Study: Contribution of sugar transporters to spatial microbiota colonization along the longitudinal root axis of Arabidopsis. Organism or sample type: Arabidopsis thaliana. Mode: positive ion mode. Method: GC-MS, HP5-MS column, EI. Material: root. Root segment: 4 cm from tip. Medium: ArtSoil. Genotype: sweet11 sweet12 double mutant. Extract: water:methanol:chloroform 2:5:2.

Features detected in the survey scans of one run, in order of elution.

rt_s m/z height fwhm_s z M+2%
542 116.0 3.9e3 2 - -
542 218.1 2.8e3 2 - -
542 61.0 2.3e3 2 - -
542 262.0 1.9e3 1 - -
543 109.0 1.8e3 2 - -
543 111.0 1.8e3 2 - -
543 183.0 4.5e3 2 - -
543 156.1 2.8e3 2 - -
543 68.0 1.4e3 2 - -
543 217.0 1.8e3 4 - -
545 98.0 2.6e3 2 - -
546 324.9 8.5e3 1 - -
546 431.1 7.0e3 1 1 11
546 430.1 1.0e4 1 - -
546 326.0 3.2e3 1 - -
546 326.9 2.3e3 1 1 -
546 190.9 1.5e3 2 - -
547 116.0 3.4e3 2 - -
547 240.0 1.7e3 2 1 -
547 146.0 1.5e3 2 - -
548 141.1 1.4e3 2 - -
548 113.1 6.9e3 2 1 -
548 70.0 5.0e3 2 - -
548 84.1 4.4e3 2 - -
548 99.1 4.2e3 2 - -
548 155.1 2.7e3 2 - -
548 185.0 2.6e3 2 - -
548 169.1 2.4e3 2 - -
548 112.1 1.7e3 1 - -
548 111.0 1.4e3 3 - -
549 83.1 2.5e3 2 - -
549 203.1 2.4e3 1 - -
549 201.0 1.7e3 2 - -
549 254.0 3.8e3 2 - -
549 239.0 1.9e3 2 - -
549 255.0 1.3e3 1 - -
549 136.0 1.4e3 3 - -
550 180.0 2.8e3 2 1 14
552 129.0 3.2e3 2 - -
552 98.0 1.7e3 2 - -
553 183.0 2.1e3 2 - -
553 221.0 1.8e3 2 - -
554 71.1 5.5e3 3 - -
556 179.0 2.0e3 1 1 18
556 144.0 1.5e3 2 - -
556 227.1 9.6e3 2 1 5
556 100.0 4.2e3 2 - -
556 202.0 2.9e3 1 - -
556 186.0 1.9e3 2 - -
557 217.0 1.3e3 2 - -
557 189.1 8.4e3 1 1 20
557 292.1 7.7e3 1 1 14
557 205.0 3.4e3 1 1 -
557 102.0 2.8e3 2 - -
557 307.0 1.4e3 1 1 22
557 103.0 7.2e3 2 - -
557 183.0 1.8e3 2 - -
558 117.0 5.8e3 2 - -
558 101.0 4.2e3 2 - -
558 119.0 2.3e3 2 - -
558 116.0 4.0e3 2 - -
558 340.9 1.4e3 2 1 -
558 222.0 2.6e3 1 1 -
558 95.0 1.5e3 2 - -
559 141.0 1.4e3 1 - -
560 86.0 2.9e3 2 - -
560 227.0 1.6e3 1 - -
560 285.1 6.1e3 1 1 13
560 174.1 3.4e3 1 - -
560 172.0 1.3e3 1 - -
561 256.1 4.8e3 1 1 9
561 99.0 4.6e3 2 - -
561 113.0 2.7e3 2 - -
561 241.1 8.4e3 1 1 15
561 255.1 5.3e3 1 - -
563 245.0 1.2e4 1 1 13
563 143.0 2.4e3 2 - -
563 217.0 1.3e3 4 - -
565 81.0 1.5e3 2 - -
565 103.0 6.0e3 2 - -
565 191.0 1.9e3 2 1 -
565 205.0 1.3e3 1 - -
567 93.0 1.6e3 3 - -
567 221.1 8.8e3 2 - -
567 222.0 2.4e3 2 - -
567 281.0 6.1e3 2 1 17
567 267.0 5.5e3 2 - -
567 355.1 4.7e3 1 1 26
567 443.1 3.7e3 2 1 -
567 223.0 1.3e3 2 - -
568 217.1 2.9e3 2 1 13
568 268.0 1.9e3 2 - -
569 225.1 2.3e3 2 1 -
570 207.0 3.3e3 3 - -
570 156.0 1.3e3 1 - -
570 61.0 2.0e3 2 - -
571 132.1 1.0e4 2 - -
571 187.1 2.3e3 2 - -
571 143.0 2.2e3 2 - -
571 119.0 2.0e3 2 - -
